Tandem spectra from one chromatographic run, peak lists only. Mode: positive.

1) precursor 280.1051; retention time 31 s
280.1048	999
137.0462	475
136.0604	131
133.0188	89
185.1048	89
119.0335	83
276.9113	81
97.0625	78
196.0972	76
162.0784	71
236.1064	71
264.9459	68
165.0791	61
218.0867	61
237.9368	61
275.0485	61
221.0336	58
223.0982	58

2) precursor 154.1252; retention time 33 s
154.1224	999
113.9626	142
135.9434	72
130.0165	67
97.0080	64
124.9501	59
109.1012	54

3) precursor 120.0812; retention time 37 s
120.0821	999
103.0534	225
78.9857	79
118.0881	69
97.0339	66

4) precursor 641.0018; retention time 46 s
602.0241	999
351.9693	910
223.9819	660
517.9907	624
363.3350	553
571.3176	535
217.1109	518
231.0787	482
314.9080	482
640.9927	482
333.9386	446
414.9593	446
447.7896	446
260.8493	428
331.9555	428
523.9781	428
585.8074	410
528.9983	392

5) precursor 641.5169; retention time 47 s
602.0220	999
415.3408	820
167.9998	760
497.9726	599
637.2544	599
294.9356	580
248.9223	540
348.9403	540
302.3352	500
116.0713	480
401.7925	480
637.9893	460
518.0015	439
615.9542	420
225.9737	400
262.8926	400
621.7050	380
359.7102	340

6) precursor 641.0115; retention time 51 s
381.0543	999
228.9790	883
603.0302	883
358.7625	744
550.1535	720
611.9326	697
526.9691	674
520.6965	604
278.9339	581
602.0266	581
371.9620	511
348.7743	488
522.7712	488
205.0373	441
378.8489	418
564.7818	418
601.9789	418
435.9741	395

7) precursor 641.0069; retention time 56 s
641.0045	999
602.0204	579
337.0891	521
605.8399	507
568.4133	478
229.9204	463
286.8390	449
540.0438	449
312.9442	420
467.1068	405
424.3480	391
606.9369	391
188.0078	376
370.9287	362
563.0273	362
167.0769	348
568.8084	348
603.8671	319

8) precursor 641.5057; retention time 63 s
641.5065	999
453.9407	720
358.9523	697
468.7563	674
518.8558	674
527.1780	650
565.0333	650
602.0173	604
340.7582	581
435.2835	581
479.7678	581
186.9604	558
289.9436	558
393.9701	558
420.8761	558
504.7889	558
338.7239	511
517.9841	511

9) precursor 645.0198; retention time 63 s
641.4980	999
443.0567	796
254.9222	546
602.0502	468
521.8587	453
527.4860	453
205.9579	421
396.7672	421
472.9170	390
509.1412	390
588.9174	375
287.9514	328
296.8534	328
482.6835	328
415.9460	312
396.8334	250

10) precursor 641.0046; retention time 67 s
602.0151	999
641.0014	858
619.1313	474
520.0179	423
322.9944	397
575.8117	397
436.9850	384
203.0497	371
488.4825	359
264.9241	320
423.2185	320
555.7817	320
452.7222	295
543.1981	295
584.8289	295
616.0060	295
248.9145	282
603.0273	282

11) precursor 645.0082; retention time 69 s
645.0164	999
622.0270	546
319.1900	372
519.0051	372
611.0920	360
612.2805	314
426.7920	302
605.0222	279
614.2955	279
393.9709	256
612.7472	209
641.0065	209
602.0122	198

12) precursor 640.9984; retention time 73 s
641.0042	999
521.0356	596
607.4935	579
212.9149	508
243.9033	438
219.9429	403
412.7632	386
371.9554	350
251.9222	333
637.9677	333
540.0150	315
159.0095	298
373.9652	298
599.9519	298
247.9333	280

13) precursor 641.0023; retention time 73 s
641.0065	999
602.0306	463
496.9672	244
559.9701	244
323.0489	203
582.0166	203
601.9789	203
395.9662	195
479.9196	187
338.9453	179
430.1372	179
545.2118	171
122.9945	162
388.8222	162
561.9874	162
602.9879	162
619.9669	162
191.9569	154

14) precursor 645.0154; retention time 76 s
645.0131	999
641.5072	832
602.0334	799
523.0103	533
570.6364	516
357.9831	450
247.9379	416
426.9538	400
533.9659	400
260.9403	383
299.0511	350
481.0042	350
583.5507	350
643.4846	350
406.1027	333
496.8818	333
418.9192	316
545.1442	283

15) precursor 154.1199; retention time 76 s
154.1232	999
130.0179	106
131.0204	90
112.0044	84
116.9665	77
148.0281	52

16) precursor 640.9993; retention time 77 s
641.0061	999
487.9550	679
602.0544	603
638.0023	565
528.9869	509
264.8436	490
540.0078	490
553.8616	471
622.0138	471
416.9582	396
602.0169	396
425.9993	358
474.9511	358
378.7834	302
398.9256	302
617.9620	302
626.9714	302

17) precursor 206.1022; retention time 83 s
188.0716	999
146.0609	556
159.0929	221
118.0664	164
170.0580	113
147.0662	85
184.1141	76
111.1184	62
196.2140	48

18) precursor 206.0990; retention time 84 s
188.0723	999
146.0600	610
118.0644	181
144.0796	115
143.0733	108
142.0676	97
132.0792	94
159.0929	87
170.0600	76
147.0712	75
160.1004	61
177.0267	57
189.0719	57
206.1017	57
187.0361	52
134.9393	43
136.0710	40

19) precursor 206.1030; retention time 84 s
188.0705	999
146.0588	288
189.0739	256
144.0780	150
159.0900	150
170.0596	109
142.0628	106
143.0745	98
132.0816	92
118.0660	86
206.1026	78
188.0375	75
133.0861	55
116.0506	54
175.9583	47

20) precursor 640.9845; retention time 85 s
602.0284	999
603.0391	414
625.3630	319
246.9076	287
364.9068	287
619.9465	287
455.0148	266
483.0482	266
510.7651	266
487.0284	255
542.0114	255
191.9608	244
207.9818	244
624.4008	244
227.9244	234
351.9706	234
452.8128	234
480.1251	223

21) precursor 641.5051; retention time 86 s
602.0251	999
641.5125	783
567.2422	465
372.8653	409
339.2162	397
486.8069	397
582.0164	397
310.2120	375
337.9952	306
433.9895	306
259.9697	295
428.9008	295
478.0023	295
495.7972	295
638.4374	261
567.0482	250
214.9904	238
489.9425	238

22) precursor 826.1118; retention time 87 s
622.0312	999
205.0964	348
188.0680	235
623.0363	189
768.3416	106
413.9722	92
775.5073	76
189.0731	69
414.3708	69
288.9460	65
290.9195	65
606.4703	65
146.0641	58
540.0142	58
248.9859	55
621.7919	55
673.7051	55
541.0001	53

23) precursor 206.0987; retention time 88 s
188.0701	999
146.0607	350
144.0826	131
118.0654	102
159.0904	102
142.0626	78
189.0759	63
143.0727	57
147.0660	46

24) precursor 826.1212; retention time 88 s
622.0341	999
205.0975	419
188.0720	325
243.9491	77
206.1056	73
799.7729	73
621.9716	63
182.9722	60
242.9373	60
457.9711	56
331.9596	50
415.9604	50
540.0316	50
602.0165	50
204.9778	48
398.7755	46
510.8537	44
299.9679	42

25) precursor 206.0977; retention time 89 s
188.0698	999
146.0607	358
189.0707	200
144.0824	110
132.0833	89
118.0641	84
170.0609	65
159.0900	61
143.0716	57
147.0643	53
130.0646	40

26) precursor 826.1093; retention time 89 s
622.0253	999
205.0971	214
249.0610	105
188.0793	94
623.0273	94
282.7967	74
340.9954	67
351.9563	65
290.9276	60
463.9331	60
606.0532	60
159.0880	58
539.9881	58
549.7743	58
612.8221	58
622.5084	56
175.0354	54
442.7238	54

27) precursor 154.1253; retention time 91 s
154.1228	999
95.0836	121
100.0741	105

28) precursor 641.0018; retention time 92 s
602.0215	999
640.9972	842
436.7098	428
164.0031	414
394.9627	400
228.9068	357
254.9329	357
394.0397	357
534.9948	357
562.0142	342
514.8433	285
478.2457	257
567.9237	257
601.9608	243

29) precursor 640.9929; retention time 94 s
602.0165	999
640.9951	789
599.9592	395
299.1974	382
328.9927	345
328.4086	271
415.9698	271
521.9674	271
164.9228	259
248.9769	247
582.0142	247
519.9877	234
386.8474	222
423.8920	210
401.0134	197
638.9440	197

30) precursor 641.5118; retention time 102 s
602.0187	999
597.9528	410
373.9709	383
265.9391	369
601.8101	369
420.7805	356
547.6974	356
178.9740	342
567.8095	342
426.8224	328
446.8565	328
354.9535	315
229.9222	301
552.8130	301
206.9136	287
351.7047	287
533.9877	287
622.0149	287

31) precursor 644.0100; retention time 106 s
644.0144	999
641.0102	109
603.0556	48
550.2910	47
269.9293	45
570.0530	34
639.3713	33
195.0570	32
484.8027	32
622.0098	30
602.0040	29
287.9512	28
421.0154	28
268.9609	26
627.9138	26
142.0092	25
632.8063	25
353.9569	23

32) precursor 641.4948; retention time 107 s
641.5026	999
542.7294	396
513.9424	358
350.8107	339
479.5763	330
602.0322	330
503.9470	311
165.0319	292
311.1457	283
222.9721	264
247.9314	245
498.8760	236
312.9928	226
538.0216	207
435.9746	188
561.9877	188
480.8159	170
577.9601	170

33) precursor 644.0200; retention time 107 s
644.0152	999
602.0142	109
640.9974	107
603.0051	59
377.7562	50
518.0019	46
430.0041	44
252.9156	38
228.9055	36
419.8119	34
500.2798	34
641.4974	34
564.9960	33
641.7365	33
373.9678	32
477.9768	32
524.0698	32
574.3917	32

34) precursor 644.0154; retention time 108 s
644.0112	999
601.9971	128
641.0027	110
127.9382	49
364.9768	42
415.9675	42
641.6913	42
501.1786	39
354.9513	38
378.9687	38
393.9801	38
426.2802	38
582.0211	38
600.4117	37
609.7950	37
519.3050	32
376.8910	31
603.0279	31

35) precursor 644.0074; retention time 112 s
644.0092	999
602.0298	150
641.5066	141
641.0014	132
365.9288	78
265.0571	74
279.1282	72
523.0113	69
355.9571	60
641.7509	60
500.0911	58
241.9183	56
507.1244	56
594.7236	56
281.3109	49
436.6862	47
641.2382	47
583.1276	45

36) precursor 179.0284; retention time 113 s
119.0499	999
91.0546	360
105.0322	190
150.0178	158
146.0366	139
84.9594	126
120.0430	126
151.0188	126
134.9758	120
137.9644	120
157.9709	107

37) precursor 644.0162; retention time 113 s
644.0094	999
641.0023	171
602.0120	111
582.0104	77
521.0099	67
477.3369	60
262.9954	56
268.9853	55
477.9933	55
195.0630	48
226.1053	48
586.7988	48
373.9701	46
511.0216	46
272.9368	44
482.0051	44
520.7772	44
579.9951	44

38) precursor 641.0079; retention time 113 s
641.0009	999
602.0484	442
607.7300	297
602.0161	282
582.0278	275
450.8066	229
575.8579	229
360.1546	221
622.0416	214
603.0326	206
190.9744	198
528.7069	198
171.0760	191
519.9715	160
592.7784	160
543.7334	153
242.1132	145
466.8175	145

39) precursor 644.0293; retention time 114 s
641.0110	999
640.9708	951
641.4979	936
602.0139	841
642.0013	539
302.8114	508
252.9278	492
486.8293	492
622.0277	476
254.9288	444
274.9134	444
318.0009	444
288.9417	428
522.0136	412
559.1151	412
579.0536	397
477.9873	381
212.9161	349

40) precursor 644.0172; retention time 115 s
644.0093	999
640.9999	134
574.8887	70
324.2435	62
546.1115	60
602.0145	60
187.0184	58
603.0622	58
321.2166	53
246.9297	49
497.9840	49
101.0711	46
641.4873	46
583.0359	42
462.7354	41
540.7509	41
603.0048	41
159.1109	39

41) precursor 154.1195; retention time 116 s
126.9294	999
96.0853	676
118.0656	617
134.9427	500
149.0155	500

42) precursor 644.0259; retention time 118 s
641.0112	999
602.0252	524
452.8339	266
506.9009	250
642.5073	250
641.2437	242
573.0354	216
225.9644	208
569.6484	192
641.4092	192
120.9745	175
247.9313	175
540.0086	175
500.0131	166
510.9495	158
477.7658	142
416.7910	133
582.0154	133

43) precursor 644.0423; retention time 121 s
640.9999	999
641.5031	550
602.0195	385
435.9850	346
321.2036	330
631.0057	299
519.9650	291
587.7980	283
393.4215	267
424.3157	267
442.4864	236
556.9127	236
310.9364	228
445.0399	228
589.9675	228
642.0295	220
143.0876	212
246.9195	197

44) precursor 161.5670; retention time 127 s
139.0546	999
148.0582	943
126.0463	783
113.0366	456
122.0407	280
149.0531	256
100.9915	160

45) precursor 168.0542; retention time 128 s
168.0552	999
84.9600	203
139.0501	145
148.0582	58
126.0413	52
126.9914	52
163.0343	50
102.9698	47
146.0419	44
162.0006	42
138.0396	38
81.0707	35
140.9559	25

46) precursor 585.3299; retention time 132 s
314.1689	999
585.3265	331
217.1167	171
272.1646	120
171.1126	107
168.0647	87
213.1321	87
327.1982	84
256.1340	76
315.1812	76
448.0662	74
553.0725	69
217.9666	64
382.9729	61
565.8414	61
290.1423	59
296.1572	59
172.1155	56

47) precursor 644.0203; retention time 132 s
644.0116	999
602.0213	279
641.0015	168
602.9954	142
201.1342	72
398.8112	72
429.6964	68
497.9935	65
502.2415	65
203.9159	57
223.0995	57
277.9464	57
371.9629	57
397.9511	57
199.1054	52
206.1025	50
459.9893	50
516.2717	50

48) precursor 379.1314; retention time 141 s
377.1429	999
379.1329	279
265.0995	166
319.1364	160
251.0753	138
137.0861	103
176.9297	103
294.9630	103
271.1441	97
321.1227	97
319.2146	91
331.9398	88
346.9873	88
177.0407	85
338.2224	85
352.9615	85
371.1045	85
326.8992	81

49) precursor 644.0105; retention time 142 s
644.0115	999
640.9879	189
602.0302	162
641.9891	106
196.0588	88
603.0280	86
601.1436	70
589.0015	68
168.0645	65
391.8322	65
452.8828	65
171.0993	63
585.7722	63
340.9189	61
469.9358	61
579.9478	61
465.2355	59
602.9229	59

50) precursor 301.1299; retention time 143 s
214.0690	999
133.0891	939
136.0042	908
241.0974	757
277.0065	727
243.1324	666
170.1022	636
226.8865	636
279.0788	636
84.9627	605
129.1009	575
236.1222	545
244.0365	515

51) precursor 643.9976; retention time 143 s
641.0000	999
641.5060	493
602.0311	460
527.4609	256
607.8961	204
484.7172	191
167.9279	184
394.9861	184
275.1415	177
487.0114	177
573.0523	177
521.0128	171
568.5457	171
249.9126	164
267.1089	164
351.1332	164
503.1512	164
355.9506	158

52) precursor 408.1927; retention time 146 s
408.1935	999
298.3706	145
275.1115	136
328.0640	113
350.1766	110
187.0558	107
231.0866	107
361.9242	103
363.1570	103
138.0490	90
247.0711	81
258.9592	81
386.8142	81
261.1374	78
360.0027	78
291.1582	74
213.9624	68
221.0254	68

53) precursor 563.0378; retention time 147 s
293.0131	999
294.0121	128
311.0240	118
295.0079	67
271.0275	61

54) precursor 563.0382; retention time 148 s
293.0139	999
294.0142	125
363.0080	107
311.0207	97
271.0308	73
295.0101	60
481.2650	59
273.0315	58

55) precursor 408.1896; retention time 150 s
408.1947	999
349.1823	611
350.1868	80
382.1695	67
148.9818	56
223.0284	56
232.0817	54
169.1356	52
280.9959	52
349.0401	52
195.0326	45
389.0833	45
175.8335	43
210.1618	43
296.1736	43
404.2730	43
351.1843	41
215.1395	39

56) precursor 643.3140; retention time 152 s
643.3188	999
640.3190	265
641.0022	258
641.5013	205
641.3201	185
563.0150	94
481.2518	91
641.7798	91
558.0240	89
640.3965	82
602.0216	78
526.9855	73
545.1465	73
265.1859	71
466.0430	71
488.3998	71
199.1080	68
541.9950	64

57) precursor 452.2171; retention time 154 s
452.2221	999
319.1490	108
407.1992	100
154.9326	94
199.0708	78
85.0282	75
161.0142	75
305.1563	75
129.1027	67
217.1208	61
267.0940	58
320.1046	58
360.7725	58
390.9315	58
173.1273	55
344.9348	53
190.8824	50
201.0298	50

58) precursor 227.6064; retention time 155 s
205.0901	999
183.0793	785
181.0391	332
161.0639	305
207.0524	242
194.9548	145
171.0311	126
113.9633	113
163.0244	107
135.0104	93
152.0152	91
219.0837	85
145.0150	82
218.0074	82
226.0687	77
201.0769	74
204.9613	74
216.0656	74

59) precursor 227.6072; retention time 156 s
205.0903	999
207.0540	912
163.0262	382
181.0428	339
183.0717	321
186.9560	234
139.0368	222
161.0666	216
181.9510	216
136.0768	210
145.0175	210
148.0563	197
149.0553	197
83.0516	191
186.9396	191
113.0019	148
181.0166	148
143.9618	142

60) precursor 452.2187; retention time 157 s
452.2186	999
393.2114	423
394.2128	102

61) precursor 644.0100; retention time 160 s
644.0145	999
641.0073	241
602.0262	165
641.5138	155
133.0925	139
455.9861	125
323.8240	115
320.8344	109
429.1824	109
601.9541	105
274.9358	99
339.1018	99
445.1688	99
596.9357	99
170.9016	92
494.9788	89
393.9677	86
487.5114	86

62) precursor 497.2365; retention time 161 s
497.2334	999
495.2405	863

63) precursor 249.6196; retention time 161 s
227.1065	999
207.0539	552
183.0798	286
205.0963	270
189.0453	227
233.0674	207
181.0373	175
163.0278	164
139.0528	114
161.0645	107
145.0146	105
148.0592	105
225.0666	79
240.1137	74
203.9373	72
202.8397	68
128.8427	65
238.0040	61

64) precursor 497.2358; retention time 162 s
495.2407	999
497.2359	328
437.2377	70

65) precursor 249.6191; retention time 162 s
233.0704	999
227.1073	855
205.0916	547
163.0278	490
207.0563	451
161.0635	375
183.0770	360
139.0524	274
148.0567	230
189.0469	230
157.0322	149
89.0576	144
155.9741	144
107.0867	139
125.0624	115
174.0782	115
182.0681	110
181.0384	101

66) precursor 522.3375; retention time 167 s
503.3067	999
520.3316	897
133.0859	499
89.0599	493
504.3104	268
177.1125	184
221.1403	53
522.3394	49

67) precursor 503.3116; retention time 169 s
133.0858	999
503.3061	823
177.1128	790
89.0599	743
221.1394	165
309.1883	129
178.1161	112
265.1664	95
459.2843	85
283.1742	84
327.2087	62
353.2175	48
371.2311	48
131.0608	42
173.0270	42
354.2217	41
175.0933	40

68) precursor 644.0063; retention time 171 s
644.0057	999
640.9958	280
602.0253	253
619.4455	114
311.1195	105
374.8304	105
582.0118	102
337.0135	99
411.9797	99
562.1254	96
448.2346	93
172.9401	90
330.9600	90
500.0045	90
241.1111	81
247.9254	81
641.5139	81
562.0074	78

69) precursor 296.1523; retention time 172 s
296.1519	999
294.1478	190
120.0490	112
182.1575	100
256.9090	100
263.0829	100
225.9866	97
272.8865	97
146.0177	94
211.0284	91
241.1119	91
84.9590	81
276.9038	81
177.1063	75
179.0199	72
232.9286	69
193.0581	66
236.9383	66

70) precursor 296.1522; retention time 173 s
296.1520	999
287.0814	87
178.1238	79
129.0491	69
294.1484	69
183.0762	63
203.0176	59
235.0773	59
221.1890	57
277.1895	57
142.0390	55
137.0952	54
234.9401	54
253.0331	54
121.0062	44
167.0260	44
118.9462	42
250.9373	42

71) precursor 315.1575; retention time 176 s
315.1578	999
293.1396	158
277.0973	136
251.0803	121
218.1030	112
163.0327	73
227.1081	69
89.0592	66
233.0548	59
166.0903	55
295.1352	53
81.0367	51
207.0421	49
211.1073	44
133.0814	41
303.1103	39
161.0636	38
174.0683	38

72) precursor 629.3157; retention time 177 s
629.3162	999
627.3198	523
315.6586	21

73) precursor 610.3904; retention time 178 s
608.3832	999
591.3611	510
89.0600	383
133.0859	294
177.1123	116
592.3630	106
610.3931	50

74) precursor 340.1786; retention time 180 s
340.1794	999
144.0811	25
338.6726	22
133.0858	19
154.8712	19
230.0240	14
330.1937	14
207.0527	14
166.0909	13
300.1658	13
316.1677	13
337.1637	13
338.1836	13
109.0643	12
263.0977	12
280.1368	12
129.0539	11
331.2074	11

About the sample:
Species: Homo sapiens
MS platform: maXis
Study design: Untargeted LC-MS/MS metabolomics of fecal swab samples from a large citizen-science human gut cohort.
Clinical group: unhealthy (not otherwise specified)
Extract: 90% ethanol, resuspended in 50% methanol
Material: feces
Title: AmericanGut3K dataset
